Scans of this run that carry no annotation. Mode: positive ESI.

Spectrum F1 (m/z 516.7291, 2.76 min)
0-15%: [185.057, 329.651, 341.138, 416.194, 501.719, 508.211]
15-50%: [351.654, 415.692, 416.721, 430.695, 437.189, 459.720, 460.205]
50-100%: [459.208]

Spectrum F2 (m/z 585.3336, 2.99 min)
0-15%: [86.095, 187.070, 227.102, 228.136, 244.093, 299.105, 329.183, 330.181, 357.176, 569.136]
15-50%: [70.064, 171.113, 230.157]
50-100%: [229.155]

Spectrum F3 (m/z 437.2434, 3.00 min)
50-100%: [70.064, 84.963, 296.972, 336.653, 366.849]

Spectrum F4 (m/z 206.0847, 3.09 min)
0-15%: [84.959, 103.054, 116.055, 131.070, 132.083, 142.064, 144.082]
15-50%: [91.055, 115.055, 117.058, 118.065, 143.071, 170.058]
50-100%: [130.064]

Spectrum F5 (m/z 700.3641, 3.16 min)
0-15%: [70.065, 132.104, 201.124, 229.120, 230.158, 244.093, 256.132, 343.161, 359.118, 385.173, 444.203, 644.011]
15-50%: [472.202]
50-100%: [229.155]

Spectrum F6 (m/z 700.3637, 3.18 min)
0-15%: [70.067, 115.050, 229.119, 230.158, 244.090, 286.140, 344.169, 444.218, 473.205, 644.013]
15-50%: [201.124, 343.161, 472.203]
50-100%: [229.155]

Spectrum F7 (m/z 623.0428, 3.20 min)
0-15%: [311.947, 331.954, 353.954, 413.977, 415.972, 457.986, 478.982, 541.011]
15-50%: [393.973, 455.989, 475.993, 477.989, 558.015]
50-100%: [540.006]

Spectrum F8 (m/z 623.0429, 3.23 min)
0-15%: [289.942, 331.953, 351.959, 395.966, 413.978, 455.985, 457.983, 541.013]
15-50%: [393.971, 415.971, 475.994, 477.988, 558.016]
50-100%: [540.005]

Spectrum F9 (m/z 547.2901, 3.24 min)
0-15%: [143.113, 229.164, 344.079, 368.082, 537.261, 537.752]
15-50%: [536.763]
50-100%: [535.761, 536.260]

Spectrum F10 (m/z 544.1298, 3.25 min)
0-15%: [92.049, 122.059, 140.071, 153.075, 185.048, 335.106, 370.087, 536.266, 536.774]
15-50%: [152.071, 184.042, 369.090, 535.760]
50-100%: [368.087]

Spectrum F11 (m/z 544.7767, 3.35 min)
0-15%: [133.048, 133.087, 145.049, 187.144, 217.118, 368.086, 457.706, 499.243, 534.676, 537.264, 544.775]
15-50%: [536.263, 536.761]
50-100%: [535.762]

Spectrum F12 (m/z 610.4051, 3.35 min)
0-15%: [81.034, 116.073, 126.053, 128.070, 197.132, 229.158, 296.193, 472.149, 592.298, 594.381, 595.401, 608.275]
15-50%: [593.390]
50-100%: [592.385]

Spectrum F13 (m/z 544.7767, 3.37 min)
0-15%: [116.069, 128.072, 537.269, 537.771]
15-50%: [536.763]
50-100%: [535.762, 536.265]

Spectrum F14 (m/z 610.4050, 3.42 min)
15-50%: [48.959, 131.004, 136.076, 211.066, 215.138, 255.208, 435.268, 593.385, 610.402]
50-100%: [592.385]

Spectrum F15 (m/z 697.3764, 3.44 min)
50-100%: [112.994, 474.070, 622.038]

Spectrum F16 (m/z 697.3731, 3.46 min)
0-15%: [380.034, 566.122, 584.512]
50-100%: [697.365]

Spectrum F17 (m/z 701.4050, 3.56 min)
0-15%: [95.054, 182.081, 435.164, 602.028, 644.007]
50-100%: [701.395]

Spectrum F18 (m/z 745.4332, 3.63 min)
50-100%: [644.008, 730.321]

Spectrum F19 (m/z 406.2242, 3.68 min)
50-100%: [206.935, 279.134, 320.049, 320.170]

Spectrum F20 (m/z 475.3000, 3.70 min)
0-15%: [71.066, 72.080, 85.029, 129.108, 183.151, 230.158, 299.075, 300.086, 317.091, 348.176]
15-50%: [70.065, 120.079, 219.150]
50-100%: [229.153]

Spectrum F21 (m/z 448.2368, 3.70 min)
15-50%: [197.083, 261.842, 275.197, 313.150, 355.077, 445.127, 445.725]
50-100%: [432.117]

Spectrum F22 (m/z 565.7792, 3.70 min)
0-15%: [165.084, 325.110, 457.206, 457.712, 512.238, 513.240, 526.751, 527.756, 534.749]
15-50%: [527.252, 536.768]
50-100%: [535.760, 536.261, 565.771]

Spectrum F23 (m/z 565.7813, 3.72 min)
0-15%: [457.707, 512.241, 512.742, 527.758, 537.267, 556.765, 557.268]
15-50%: [457.205, 526.757, 527.258, 536.764]
50-100%: [535.760, 536.263, 565.773]

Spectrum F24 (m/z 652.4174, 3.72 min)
0-15%: [161.132, 426.107, 435.275, 436.273, 545.348, 546.356, 575.380, 594.396, 634.392, 635.395]
15-50%: [255.212, 574.374, 593.389]
50-100%: [592.385]

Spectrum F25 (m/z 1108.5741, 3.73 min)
0-15%: [472.338, 1049.541, 1050.539, 1051.539, 1091.535, 1092.551]
15-50%: [1048.535]
50-100%: [1108.558]

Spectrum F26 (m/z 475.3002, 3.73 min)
0-15%: [72.078, 97.027, 121.086, 219.148, 220.154, 245.124, 262.119, 273.221, 299.081]
15-50%: [70.065, 230.158]
50-100%: [120.080, 229.155]

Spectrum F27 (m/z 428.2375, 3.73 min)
50-100%: [282.056, 287.982, 425.221, 425.714]

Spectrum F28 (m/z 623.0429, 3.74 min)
0-15%: [269.936, 331.955, 333.949, 351.961, 393.971, 413.975, 415.974, 455.987, 457.983, 541.016]
15-50%: [475.993, 477.990, 558.018]
50-100%: [540.006]

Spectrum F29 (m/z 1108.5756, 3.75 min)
15-50%: [1050.526, 1050.571]
50-100%: [1048.539, 1049.539]

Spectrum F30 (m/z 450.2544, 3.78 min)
15-50%: [300.014, 316.087, 344.090, 364.931, 378.876, 414.109, 430.097, 432.118]
50-100%: [447.237, 447.739]

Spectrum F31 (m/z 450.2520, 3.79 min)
15-50%: [89.060, 196.086, 288.139, 294.039, 318.119, 428.046, 430.325, 447.230]
50-100%: [447.735, 448.240]

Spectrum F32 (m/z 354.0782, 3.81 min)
0-15%: [80.049, 82.065, 127.057, 136.042, 140.015, 155.004, 306.066]
15-50%: [186.053]
50-100%: [108.044, 110.059, 126.055, 138.055, 170.026, 185.051]

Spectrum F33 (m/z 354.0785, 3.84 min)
0-15%: [80.048, 111.066, 135.055, 136.048, 139.058, 186.054, 302.068, 306.070]
15-50%: [138.054, 185.052]
50-100%: [108.044, 110.060, 126.055, 170.027]

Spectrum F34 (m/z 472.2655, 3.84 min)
15-50%: [144.078, 295.006]
50-100%: [345.173, 469.251, 469.758]

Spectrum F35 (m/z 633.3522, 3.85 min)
15-50%: [89.059, 215.140]
50-100%: [630.323, 630.830]

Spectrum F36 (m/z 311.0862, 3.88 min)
0-15%: [65.038, 80.049, 109.048, 141.053, 157.080, 218.022, 230.080, 245.103]
15-50%: [92.049, 154.061, 156.010, 173.058]
50-100%: [108.044, 156.076]

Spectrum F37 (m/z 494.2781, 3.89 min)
15-50%: [377.035, 401.014, 478.194]
50-100%: [491.259, 491.754]

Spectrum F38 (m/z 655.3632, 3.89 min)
15-50%: [304.187, 555.300, 589.879]
50-100%: [133.085, 499.166, 652.331, 652.841, 653.343]

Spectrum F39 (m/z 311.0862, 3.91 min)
0-15%: [65.039, 109.047, 141.053, 155.068, 157.049, 157.079, 173.057, 218.022, 245.103]
15-50%: [92.049, 154.060, 156.011]
50-100%: [108.044, 156.076]

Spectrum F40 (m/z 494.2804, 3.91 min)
15-50%: [304.115, 474.580]
50-100%: [133.084, 352.167, 409.073]

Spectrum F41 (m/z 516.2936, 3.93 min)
15-50%: [85.030, 133.081, 188.101, 244.108, 343.026, 428.088]
50-100%: [89.058, 513.264, 513.782]

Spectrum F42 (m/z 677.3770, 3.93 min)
15-50%: [177.112, 261.131, 550.798, 589.567, 626.979, 674.875, 675.359]
50-100%: [674.351]

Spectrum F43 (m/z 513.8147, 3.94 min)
50-100%: [199.094]

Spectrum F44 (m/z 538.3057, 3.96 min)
50-100%: [133.087, 166.098, 188.121, 279.083, 295.119, 461.797, 474.132, 474.572, 535.290, 535.787, 536.291]

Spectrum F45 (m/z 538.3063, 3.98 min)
15-50%: [163.076, 363.083, 402.158, 468.924, 536.301]
50-100%: [133.090, 201.054, 535.287, 535.783]

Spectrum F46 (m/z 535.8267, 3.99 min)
50-100%: [166.092, 210.118, 341.116, 353.115, 524.217, 526.772]

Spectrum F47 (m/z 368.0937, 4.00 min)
0-15%: [65.038, 93.052, 123.063, 137.047, 138.053, 140.073, 153.075, 154.032, 368.090]
15-50%: [122.060, 152.071, 185.051]
50-100%: [92.049, 184.043]

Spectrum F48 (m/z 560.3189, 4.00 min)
15-50%: [133.091, 319.052, 449.738]
50-100%: [166.085, 288.931, 341.062, 557.303, 557.804]

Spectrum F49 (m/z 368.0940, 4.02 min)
0-15%: [65.038, 93.052, 94.064, 123.063, 153.075, 154.032, 185.051, 335.110, 368.093]
15-50%: [122.059, 138.055, 152.070, 184.043]
50-100%: [92.049]

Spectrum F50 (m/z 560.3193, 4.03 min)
50-100%: [166.095, 177.110, 288.922, 470.553, 557.305, 558.278]

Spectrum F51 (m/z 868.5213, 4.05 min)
50-100%: [147.064]

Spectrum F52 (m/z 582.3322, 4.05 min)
15-50%: [89.062, 133.085, 344.192, 366.163, 458.210, 488.983, 557.313, 579.310, 580.403]
50-100%: [579.412]

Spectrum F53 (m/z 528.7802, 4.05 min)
15-50%: [99.092, 392.880, 503.261]
50-100%: [133.085, 286.160, 402.210, 503.929]

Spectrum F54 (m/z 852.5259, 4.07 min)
50-100%: [850.494]

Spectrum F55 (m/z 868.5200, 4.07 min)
50-100%: [253.140, 777.727]

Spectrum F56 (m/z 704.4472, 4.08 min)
15-50%: [507.526, 568.805]
50-100%: [644.011]

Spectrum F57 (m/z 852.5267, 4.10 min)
50-100%: [850.491]

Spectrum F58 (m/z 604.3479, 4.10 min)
15-50%: [177.115, 221.150, 262.924, 309.189, 484.936, 507.692]
50-100%: [89.059, 124.080]

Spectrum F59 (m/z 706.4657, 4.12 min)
50-100%: [269.057, 380.079, 644.000]

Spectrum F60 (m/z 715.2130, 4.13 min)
0-15%: [251.045, 270.059, 287.066, 340.092, 341.099, 359.107]
15-50%: [358.104]
50-100%: [269.056]

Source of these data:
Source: Homo sapiens
MS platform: maXis
Preparation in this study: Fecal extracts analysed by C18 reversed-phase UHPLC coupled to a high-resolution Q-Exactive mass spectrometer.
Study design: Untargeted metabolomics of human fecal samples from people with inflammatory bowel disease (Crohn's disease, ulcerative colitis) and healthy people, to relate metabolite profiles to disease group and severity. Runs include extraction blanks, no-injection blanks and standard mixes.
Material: feces
Clinical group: inflammatory bowel disease
Project: IBD Severity Part 2 Human Samples
